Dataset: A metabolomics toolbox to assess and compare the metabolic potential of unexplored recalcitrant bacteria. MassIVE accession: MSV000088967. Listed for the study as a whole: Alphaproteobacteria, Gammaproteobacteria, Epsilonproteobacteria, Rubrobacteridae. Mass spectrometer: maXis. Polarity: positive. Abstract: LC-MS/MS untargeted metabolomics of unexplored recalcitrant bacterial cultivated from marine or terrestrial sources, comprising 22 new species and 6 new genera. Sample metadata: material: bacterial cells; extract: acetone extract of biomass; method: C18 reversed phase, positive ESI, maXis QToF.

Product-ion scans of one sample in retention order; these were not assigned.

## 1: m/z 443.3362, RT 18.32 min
very strong (above 50% of base peak): 443.336
weak (below 5%): 255.233

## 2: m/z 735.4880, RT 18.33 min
very strong (above 50% of base peak): 735.488
weak (below 5%): 305.249, 733.467

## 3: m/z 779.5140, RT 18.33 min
very strong (above 50% of base peak): 779.514
weak (below 5%): 305.249

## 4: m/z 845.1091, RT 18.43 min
very strong (above 50% of base peak): 845.110
weak (below 5%): 845.505

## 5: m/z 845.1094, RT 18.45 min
very strong (above 50% of base peak): 845.110
weak (below 5%): 845.507

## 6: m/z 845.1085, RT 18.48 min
very strong (above 50% of base peak): 845.109
weak (below 5%): 845.505

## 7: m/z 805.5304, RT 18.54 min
very strong (above 50% of base peak): 805.530
weak (below 5%): 305.249, 551.305, 623.327

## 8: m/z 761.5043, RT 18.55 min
very strong (above 50% of base peak): 761.505
weak (below 5%): 305.249, 507.279

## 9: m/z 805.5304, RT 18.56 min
very strong (above 50% of base peak): 805.531
weak (below 5%): 551.305

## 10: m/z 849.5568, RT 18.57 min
very strong (above 50% of base peak): 849.556
weak (below 5%): 595.330

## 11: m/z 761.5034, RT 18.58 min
very strong (above 50% of base peak): 761.504
weak (below 5%): 305.250, 507.279

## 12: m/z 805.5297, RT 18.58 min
very strong (above 50% of base peak): 805.531
weak (below 5%): 551.305, 623.326

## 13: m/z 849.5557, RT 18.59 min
very strong (above 50% of base peak): 849.557
weak (below 5%): 595.330, 667.354

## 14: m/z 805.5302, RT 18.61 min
very strong (above 50% of base peak): 805.530
weak (below 5%): 305.249, 551.304, 803.512

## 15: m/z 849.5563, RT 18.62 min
very strong (above 50% of base peak): 849.557
weak (below 5%): 595.333, 847.537

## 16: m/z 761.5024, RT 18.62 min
very strong (above 50% of base peak): 761.504
weak (below 5%): 507.281, 759.486

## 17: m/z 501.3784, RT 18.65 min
very strong (above 50% of base peak): 501.378
medium (5-20%): 499.376
weak (below 5%): 281.249, 499.342

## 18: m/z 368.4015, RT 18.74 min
very strong (above 50% of base peak): 368.402
weak (below 5%): 326.379, 327.383

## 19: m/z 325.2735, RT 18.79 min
very strong (above 50% of base peak): 325.273
weak (below 5%): 81.070, 95.086

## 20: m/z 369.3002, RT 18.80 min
very strong (above 50% of base peak): 369.300
weak (below 5%): 326.380

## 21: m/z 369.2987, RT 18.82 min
very strong (above 50% of base peak): 369.300
weak (below 5%): 326.380

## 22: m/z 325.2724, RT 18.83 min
very strong (above 50% of base peak): 325.273
medium (5-20%): 95.086

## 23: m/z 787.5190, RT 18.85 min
very strong (above 50% of base peak): 787.520
weak (below 5%): 785.505

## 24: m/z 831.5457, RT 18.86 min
very strong (above 50% of base peak): 831.545
weak (below 5%): 551.305, 829.532

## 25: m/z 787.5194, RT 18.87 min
very strong (above 50% of base peak): 787.521
weak (below 5%): 507.279

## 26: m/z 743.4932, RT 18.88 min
very strong (above 50% of base peak): 743.494
weak (below 5%): 463.253

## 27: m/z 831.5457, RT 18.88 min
very strong (above 50% of base peak): 831.547
weak (below 5%): 551.306, 623.327

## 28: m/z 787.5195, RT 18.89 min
very strong (above 50% of base peak): 787.520
weak (below 5%): 507.279, 579.299

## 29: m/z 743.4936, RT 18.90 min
very strong (above 50% of base peak): 743.494
weak (below 5%): 463.253, 535.274

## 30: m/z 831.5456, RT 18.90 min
very strong (above 50% of base peak): 831.547
weak (below 5%): 551.305, 623.327, 637.343

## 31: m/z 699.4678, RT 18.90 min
very strong (above 50% of base peak): 699.468
weak (below 5%): 419.226

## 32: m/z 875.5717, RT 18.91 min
very strong (above 50% of base peak): 875.574
weak (below 5%): 243.122, 551.306, 595.332, 596.336, 667.354, 681.368

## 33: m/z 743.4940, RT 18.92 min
very strong (above 50% of base peak): 743.495
weak (below 5%): 463.253, 535.275

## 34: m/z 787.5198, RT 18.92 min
very strong (above 50% of base peak): 787.520
weak (below 5%): 507.279, 579.300

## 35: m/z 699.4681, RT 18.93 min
very strong (above 50% of base peak): 699.468
weak (below 5%): 419.227

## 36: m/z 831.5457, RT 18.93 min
very strong (above 50% of base peak): 831.545
weak (below 5%): 551.305, 552.309, 623.326, 637.342

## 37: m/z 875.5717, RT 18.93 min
very strong (above 50% of base peak): 875.573
weak (below 5%): 199.095, 595.332, 596.336, 667.353, 681.369

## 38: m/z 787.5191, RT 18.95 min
very strong (above 50% of base peak): 787.520
weak (below 5%): 507.279, 579.300

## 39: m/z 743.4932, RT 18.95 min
very strong (above 50% of base peak): 743.494
weak (below 5%): 463.253, 535.274

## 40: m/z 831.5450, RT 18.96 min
very strong (above 50% of base peak): 831.548
weak (below 5%): 551.307, 552.309, 623.328, 637.343

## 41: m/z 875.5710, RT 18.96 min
very strong (above 50% of base peak): 875.574
weak (below 5%): 595.332, 596.335, 667.353

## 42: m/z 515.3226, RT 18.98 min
very strong (above 50% of base peak): 515.321
weak (below 5%): 89.060, 133.087, 307.265, 308.269

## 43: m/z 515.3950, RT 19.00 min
very strong (above 50% of base peak): 515.394
weak (below 5%): 307.264

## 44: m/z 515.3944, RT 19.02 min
very strong (above 50% of base peak): 515.394
medium (5-20%): 515.321, 515.823

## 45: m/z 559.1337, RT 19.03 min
very strong (above 50% of base peak): 559.133
weak (below 5%): 307.264, 557.348

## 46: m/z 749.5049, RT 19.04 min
very strong (above 50% of base peak): 749.503
weak (below 5%): 746.975, 747.485

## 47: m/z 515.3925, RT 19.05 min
very strong (above 50% of base peak): 515.394
strong (20-50%): 515.321
medium (5-20%): 515.822

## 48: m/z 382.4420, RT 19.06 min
very strong (above 50% of base peak): 382.442
medium (5-20%): 382.418
weak (below 5%): 381.277

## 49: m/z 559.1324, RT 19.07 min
very strong (above 50% of base peak): 559.133
medium (5-20%): 307.264

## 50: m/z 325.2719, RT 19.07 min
very strong (above 50% of base peak): 325.273
weak (below 5%): 130.065, 167.073, 168.081

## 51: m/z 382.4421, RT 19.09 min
very strong (above 50% of base peak): 382.442
weak (below 5%): 242.285

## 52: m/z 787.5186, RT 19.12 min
very strong (above 50% of base peak): 787.519
weak (below 5%): 507.278, 579.301

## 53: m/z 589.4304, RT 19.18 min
very strong (above 50% of base peak): 589.430
weak (below 5%): 133.086, 307.265, 587.360, 587.863

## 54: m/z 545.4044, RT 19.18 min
very strong (above 50% of base peak): 545.404
weak (below 5%): 89.060, 124.087, 133.086, 307.265, 467.352, 543.333, 543.837

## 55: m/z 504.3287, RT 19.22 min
very strong (above 50% of base peak): 504.328
medium (5-20%): 502.381
weak (below 5%): 89.060, 307.266, 309.280, 467.353, 502.313

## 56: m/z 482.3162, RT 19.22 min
very strong (above 50% of base peak): 482.316
weak (below 5%): 307.265, 309.278, 361.215, 377.212, 443.313, 480.298, 480.342

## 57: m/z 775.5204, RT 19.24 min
very strong (above 50% of base peak): 775.520
weak (below 5%): 507.280, 773.497

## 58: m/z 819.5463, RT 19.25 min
very strong (above 50% of base peak): 819.547
weak (below 5%): 551.305, 623.326, 816.520, 817.520

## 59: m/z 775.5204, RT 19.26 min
very strong (above 50% of base peak): 775.520
weak (below 5%): 507.280, 579.301, 773.496

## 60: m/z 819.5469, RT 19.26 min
very strong (above 50% of base peak): 819.547
weak (below 5%): 551.308, 623.326, 817.519

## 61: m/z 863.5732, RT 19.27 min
very strong (above 50% of base peak): 863.573
weak (below 5%): 595.331, 667.350, 861.547

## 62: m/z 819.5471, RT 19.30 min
very strong (above 50% of base peak): 819.546
weak (below 5%): 817.526

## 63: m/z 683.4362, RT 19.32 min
very strong (above 50% of base peak): 683.436
weak (below 5%): 680.938, 681.415, 681.452
